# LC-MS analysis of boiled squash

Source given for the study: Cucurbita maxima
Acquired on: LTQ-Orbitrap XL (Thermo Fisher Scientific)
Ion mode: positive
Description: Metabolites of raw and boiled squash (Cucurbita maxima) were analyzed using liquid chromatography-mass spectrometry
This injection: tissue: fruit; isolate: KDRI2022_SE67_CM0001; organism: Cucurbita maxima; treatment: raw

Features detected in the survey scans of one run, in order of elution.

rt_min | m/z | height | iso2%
9.27 | 305.109 | 3.6e5 | -
9.27 | 344.134 | 1.5e5 | -
9.27 | 124.039 | 1.5e5 | -
9.27 | 309.088 | 1.4e5 | -
9.27 | 150.056 | 1.1e5 | -
9.27 | 346.047 | 8.2e4 | -
9.27 | 963.957 | 8.2e4 | -
9.27 | 179.048 | 7.9e4 | -
9.30 | 308.098 | 1.1e5 | -
9.30 | 269.123 | 8.2e4 | -
9.33 | 306.093 | 2.2e5 | -
9.35 | 210.061 | 5.3e5 | -
9.35 | 190.119 | 1.5e5 | -
9.35 | 219.134 | 1.0e5 | -
9.35 | 316.160 | 8.5e4 | -
9.38 | 256.129 | 5.4e5 | -
9.38 | 284.170 | 6.6e4 | -
9.41 | 274.092 | 6.1e5 | 1
9.41 | 215.016 | 3.9e5 | -
9.41 | 314.144 | 3.8e5 | -
9.41 | 256.139 | 2.8e5 | -
9.41 | 239.112 | 2.4e5 | -
9.41 | 1118.723 | 1.0e5 | 23
9.41 | 290.134 | 7.9e4 | -
9.44 | 279.107 | 1.4e5 | -
9.44 | 277.068 | 8.0e4 | -
9.44 | 330.058 | 6.7e4 | -
9.47 | 102.091 | 1.6e5 | -
9.50 | 540.612 | 4.3e5 | -
9.50 | 147.029 | 3.9e5 | -
9.50 | 287.980 | 1.1e5 | -
9.55 | 157.013 | 2.0e5 | -
9.58 | 409.019 | 5.8e5 | 3
9.58 | 438.980 | 3.1e5 | 9
9.58 | 615.035 | 7.6e4 | -
9.61 | 308.021 | 3.8e5 | -
9.61 | 187.126 | 1.9e5 | -
9.61 | 402.088 | 1.0e5 | -
9.64 | 238.092 | 3.0e5 | -
9.64 | 437.973 | 1.4e5 | -
9.64 | 212.008 | 1.3e5 | -
9.64 | 210.065 | 7.8e4 | -
9.64 | 906.930 | 7.7e4 | -
9.67 | 147.029 | 5.8e5 | -
9.67 | 129.018 | 3.5e5 | -
9.67 | 157.013 | 2.6e5 | -
9.67 | 407.043 | 1.4e5 | -
9.67 | 404.034 | 1.2e5 | -
9.67 | 385.061 | 1.1e5 | -
9.67 | 631.007 | 7.1e4 | -
9.67 | 139.003 | 7.0e4 | -
9.73 | 145.050 | 5.3e5 | -
9.73 | 150.077 | 3.4e5 | -
9.79 | 307.081 | 9.7e4 | -
9.81 | 238.103 | 6.9e4 | -
9.84 | 189.123 | 3.3e5 | -
9.84 | 263.124 | 8.5e4 | -
9.84 | 280.139 | 6.9e4 | -
9.87 | 323.145 | 2.5e5 | -
9.87 | 262.998 | 8.6e4 | -
9.89 | 116.071 | 5.7e5 | -
9.92 | 146.118 | 6.0e5 | -
9.92 | 146.092 | 3.5e5 | -
9.92 | 302.134 | 1.8e5 | -
9.95 | 356.119 | 3.7e5 | -
9.95 | 339.092 | 1.2e5 | -
9.95 | 624.234 | 8.6e4 | -
9.98 | 646.176 | 5.4e5 | -
9.98 | 269.123 | 4.8e5 | -
9.98 | 177.039 | 4.2e5 | -
9.98 | 348.070 | 3.9e5 | -
9.98 | 488.143 | 3.0e5 | -
9.98 | 263.087 | 1.7e5 | -
9.98 | 607.208 | 1.6e5 | -
9.98 | 107.070 | 1.5e5 | -
9.98 | 682.219 | 9.1e4 | -
9.98 | 975.456 | 7.0e4 | -
10.00 | 448.185 | 5.7e5 | -
10.00 | 233.113 | 5.1e5 | -
10.00 | 612.250 | 5.0e5 | -
10.00 | 251.070 | 4.7e5 | -
10.00 | 480.139 | 4.6e5 | -
10.00 | 303.155 | 3.6e5 | -
10.00 | 151.058 | 3.6e5 | -
10.00 | 505.203 | 3.5e5 | -
10.00 | 332.562 | 3.2e5 | -
10.00 | 238.074 | 2.2e5 | -
10.00 | 914.292 | 2.1e5 | -
10.00 | 148.043 | 2.0e5 | -
10.00 | 592.244 | 1.9e5 | -
10.00 | 245.113 | 1.8e5 | -
10.00 | 218.102 | 1.8e5 | -
10.00 | 275.124 | 1.7e5 | -
10.00 | 136.062 | 1.7e5 | -
10.00 | 151.055 | 1.6e5 | -
10.00 | 176.092 | 1.6e5 | -
10.00 | 314.181 | 1.4e5 | -
10.00 | 599.204 | 1.3e5 | -
10.00 | 220.118 | 1.3e5 | -
10.00 | 299.134 | 1.1e5 | -
10.00 | 224.095 | 8.7e4 | -
10.00 | 916.365 | 8.6e4 | -
10.00 | 309.985 | 7.8e4 | -
10.00 | 233.059 | 7.8e4 | -
10.00 | 661.170 | 7.7e4 | -
10.00 | 137.081 | 6.8e4 | -
10.02 | 349.135 | 5.9e5 | -
10.02 | 124.039 | 5.8e5 | -
10.02 | 316.160 | 3.4e5 | -
10.02 | 247.129 | 1.3e5 | -
10.02 | 101.060 | 1.0e5 | -
10.02 | 604.202 | 1.0e5 | -
10.02 | 102.055 | 8.7e4 | -
10.02 | 152.071 | 7.9e4 | -
10.05 | 162.073 | 1.2e5 | -
10.08 | 200.032 | 1.5e5 | -
10.08 | 184.058 | 1.1e5 | -
10.13 | 219.134 | 3.2e5 | -
10.13 | 173.056 | 8.1e4 | -
10.16 | 278.123 | 6.4e5 | -
10.16 | 129.018 | 2.5e5 | -
10.16 | 224.078 | 1.8e5 | -
10.18 | 204.134 | 4.9e5 | -
10.18 | 212.008 | 1.3e5 | -
10.18 | 615.035 | 8.1e4 | -
10.18 | 906.931 | 7.2e4 | -
10.18 | 312.111 | 6.6e4 | -
10.21 | 409.019 | 6.0e5 | 3
10.21 | 437.973 | 1.4e5 | -
10.21 | 164.074 | 7.8e4 | -
10.21 | 248.032 | 7.4e4 | -
10.24 | 308.021 | 3.8e5 | -
10.24 | 157.013 | 3.5e5 | -
10.24 | 438.980 | 3.2e5 | 6
10.24 | 238.092 | 2.8e5 | -
10.24 | 385.061 | 2.0e5 | -
10.24 | 404.035 | 1.6e5 | -
10.24 | 402.088 | 1.5e5 | -
10.24 | 407.043 | 1.5e5 | -
10.24 | 139.003 | 1.2e5 | -
10.24 | 631.007 | 9.1e4 | -
10.27 | 127.039 | 5.7e5 | -
10.27 | 540.612 | 4.5e5 | -
10.27 | 210.057 | 9.3e4 | -
10.27 | 210.066 | 7.9e4 | -
10.30 | 130.050 | 5.1e5 | -
10.30 | 261.097 | 1.5e5 | -
10.33 | 145.050 | 5.6e5 | -
10.33 | 274.092 | 5.2e5 | -
10.33 | 279.107 | 3.8e5 | -
10.33 | 188.092 | 3.3e5 | -
10.33 | 206.102 | 2.3e5 | -
10.33 | 344.091 | 1.3e5 | -
10.33 | 906.429 | 8.4e4 | -
10.35 | 116.071 | 5.7e5 | -
10.35 | 346.124 | 1.9e5 | -
10.35 | 360.140 | 9.8e4 | -
10.38 | 206.066 | 1.3e5 | -
10.38 | 176.055 | 1.2e5 | -
10.43 | 290.134 | 2.1e5 | -
10.46 | 322.077 | 1.3e5 | -
10.46 | 162.082 | 9.5e4 | -
10.46 | 162.070 | 8.9e4 | -
10.49 | 162.079 | 2.2e5 | -
10.49 | 120.066 | 2.0e5 | -
10.49 | 162.073 | 2.0e5 | 13
10.49 | 144.065 | 1.4e5 | -
10.49 | 206.012 | 1.1e5 | -
10.51 | 200.032 | 3.0e5 | 6
10.54 | 127.039 | 5.9e5 | -
10.54 | 184.058 | 4.0e5 | -
10.54 | 291.118 | 1.6e5 | -
10.54 | 162.080 | 1.6e5 | -
10.54 | 352.117 | 7.5e4 | -
10.54 | 426.160 | 7.2e4 | -
10.57 | 470.144 | 3.4e5 | 4
10.57 | 217.118 | 1.0e5 | -
10.57 | 189.087 | 8.0e4 | -
10.59 | 383.145 | 6.7e4 | -
10.62 | 239.112 | 5.9e5 | -
10.62 | 256.139 | 5.6e5 | -
10.64 | 277.068 | 2.1e5 | 6
10.64 | 368.155 | 1.4e5 | -
10.64 | 284.170 | 9.1e4 | -
10.67 | 338.144 | 2.5e5 | -
10.67 | 130.047 | 1.5e5 | -
10.67 | 292.102 | 9.2e4 | -
10.72 | 127.039 | 5.7e5 | -
10.75 | 145.050 | 5.8e5 | -
10.75 | 226.128 | 2.2e5 | -
10.75 | 164.074 | 2.0e5 | -
10.75 | 209.102 | 1.2e5 | -
10.75 | 231.084 | 7.4e4 | -
10.78 | 117.055 | 7.7e4 | -
10.86 | 171.149 | 5.8e5 | -
10.89 | 145.050 | 4.7e5 | -
10.91 | 196.091 | 1.3e5 | -
10.94 | 436.342 | 7.0e4 | -
10.97 | 391.284 | 1.9e5 | -
11.00 | 1118.723 | 1.1e5 | -
